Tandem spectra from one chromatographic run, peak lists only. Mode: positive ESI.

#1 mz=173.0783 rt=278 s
107.047,100
114.095,60
131.082,77
152.040,99

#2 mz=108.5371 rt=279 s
77.998,45
87.005,77
100.029,100

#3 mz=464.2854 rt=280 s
107.965,51
169.088,45
177.119,51
185.062,40
189.114,50
245.138,89
249.107,49
259.151,100
285.064,58
292.836,43
297.152,78
305.141,55
307.079,78
318.246,42
351.191,45
365.125,52
398.786,47
402.242,43
403.245,51
421.213,45
429.243,77
429.269,48

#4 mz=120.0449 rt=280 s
84.959,97
97.028,100
102.052,76
102.969,66

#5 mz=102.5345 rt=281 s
88.023,100
90.018,25
97.030,27

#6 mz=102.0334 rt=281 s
79.020,33
85.029,24
88.023,100
97.030,62
100.031,31

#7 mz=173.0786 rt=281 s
129.041,47
130.968,34
173.081,100

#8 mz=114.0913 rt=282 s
97.009,25
111.379,25
114.093,100

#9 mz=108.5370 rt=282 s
87.003,39
89.965,35
98.512,100

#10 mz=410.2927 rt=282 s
99.080,24
135.079,26
168.073,18
175.128,21
231.178,22
284.172,24
309.375,15
323.938,16
327.019,21
350.893,19
351.210,10
374.195,20
393.268,24
395.237,29
408.254,10
410.292,100

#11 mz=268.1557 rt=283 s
97.106,37
149.057,44
177.061,60
191.103,53
195.133,32
196.923,5
249.145,35
268.154,100

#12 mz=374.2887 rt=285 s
86.034,52
86.101,14
169.080,38
185.089,40
213.113,37
266.939,43
270.926,28
272.902,29
288.887,27
297.200,32
319.187,31
320.872,25
325.070,29
341.240,56
355.211,31
357.106,7
359.205,28
372.248,13
374.291,100

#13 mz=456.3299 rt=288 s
97.083,27
100.079,20
107.089,23
137.096,31
141.075,25
145.046,23
150.012,20
183.106,16
190.172,28
211.061,18
246.291,15
247.131,19
261.105,22
359.246,17
383.840,23
396.246,23
397.247,14
403.317,15
412.988,21
413.122,23
440.315,18
456.332,100

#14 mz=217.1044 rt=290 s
80.951,70
93.073,100
95.091,93
141.002,52
142.047,48
151.942,90
158.968,66

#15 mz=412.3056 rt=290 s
94.073,21
107.083,21
123.118,16
144.102,11
190.238,13
242.168,11
263.952,16
305.169,8
315.235,21
331.159,23
352.884,12
353.243,15
361.900,14
367.176,17
367.263,21
377.239,20
377.309,15
382.882,17
393.224,15
405.071,14
410.233,20
412.303,100

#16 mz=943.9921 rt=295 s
113.062,47
133.086,70
173.071,30
177.112,57
328.967,32
371.141,31
417.123,34
419.159,34
460.271,37
464.161,35
494.286,38
499.221,36
529.181,37
647.237,31
674.356,29
677.974,43
766.088,43
787.625,31
807.284,37
940.604,32
942.476,31
943.995,100

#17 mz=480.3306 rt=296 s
99.077,16
121.108,19
133.099,23
145.099,22
159.114,24
189.116,26
203.111,14
220.933,17
221.074,16
226.948,15
277.208,13
309.246,25
309.348,20
408.134,25
415.245,29
426.107,18
434.913,14
435.212,27
437.180,15
461.236,19
467.340,13
480.332,100

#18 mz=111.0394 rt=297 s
99.012,100
101.106,24

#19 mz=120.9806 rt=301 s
79.015,72
88.020,99
96.052,36
97.027,100
102.034,83
102.967,89
111.042,83
111.136,38

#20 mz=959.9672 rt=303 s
386.094,22
437.205,22
513.909,22
519.132,25
596.286,20
603.262,27
617.243,19
620.270,30
631.354,24
706.996,25
738.689,30
752.018,22
766.793,27
842.037,36
881.709,22
885.165,25
900.174,22
910.960,22
914.877,27
935.818,23
957.985,29
959.964,100

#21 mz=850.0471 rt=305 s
153.032,28
201.130,28
245.936,30
319.179,24
337.091,33
361.911,28
397.303,31
412.261,23
419.294,37
451.963,39
457.031,24
481.184,23
538.127,31
558.182,35
563.190,36
575.003,30
608.199,27
646.757,30
675.993,23
808.003,100
809.057,31
850.054,56

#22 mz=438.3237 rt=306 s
99.081,11
138.090,9
140.071,19
163.116,9
166.131,9
191.067,8
217.122,13
241.187,9
245.070,9
277.221,12
292.860,11
302.211,8
318.207,14
319.137,13
324.228,10
332.231,8
339.224,9
360.812,9
361.235,18
403.248,11
411.208,9
438.327,100

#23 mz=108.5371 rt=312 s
90.267,3
97.514,63
98.492,42
98.510,100
99.954,12
100.131,16
106.764,11

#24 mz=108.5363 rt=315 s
96.719,19
97.522,12
98.512,100
98.546,8

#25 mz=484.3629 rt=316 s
85.025,36
99.079,27
103.056,39
158.961,38
245.141,27
245.163,24
251.926,29
263.113,22
266.153,31
276.837,26
281.284,41
314.925,29
346.890,39
352.929,26
362.926,46
365.129,48
415.136,42
449.258,29
450.962,31
463.809,24
482.214,22
484.362,100

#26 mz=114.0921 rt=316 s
100.147,27
114.092,100

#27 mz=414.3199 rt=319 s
85.028,27
90.979,25
109.104,17
125.031,21
135.118,17
145.046,25
150.022,17
202.972,14
235.258,24
278.895,13
288.917,22
307.117,19
315.136,16
333.228,19
372.851,20
378.232,12
379.281,19
382.808,17
391.146,20
397.810,16
412.308,14
414.317,100

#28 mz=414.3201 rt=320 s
97.107,25
119.085,50
136.088,29
145.048,29
196.087,20
199.066,27
207.137,19
217.199,26
227.127,32
254.825,33
292.027,21
311.046,13
315.133,20
323.985,21
352.918,18
371.072,3
371.869,10
390.855,24
412.302,31
414.320,100

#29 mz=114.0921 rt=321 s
109.035,33
114.092,100

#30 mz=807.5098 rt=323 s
126.050,5
261.105,4
268.267,8
269.268,7
290.244,18
291.245,8
333.286,4
335.303,10
336.303,6
337.177,5
338.324,5
370.291,4
388.202,4
391.952,4
392.276,6
393.309,100
393.357,6
393.398,4
394.309,41
395.318,4
483.179,5
737.247,5

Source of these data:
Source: Homo sapiens
Mass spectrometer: maXis
Sample: treatment: personal products before study; clinical group: healthy; time: week 0.5; material: skin swab, Armpit; method: C18 positive ESI, maXis Q-TOF
Study: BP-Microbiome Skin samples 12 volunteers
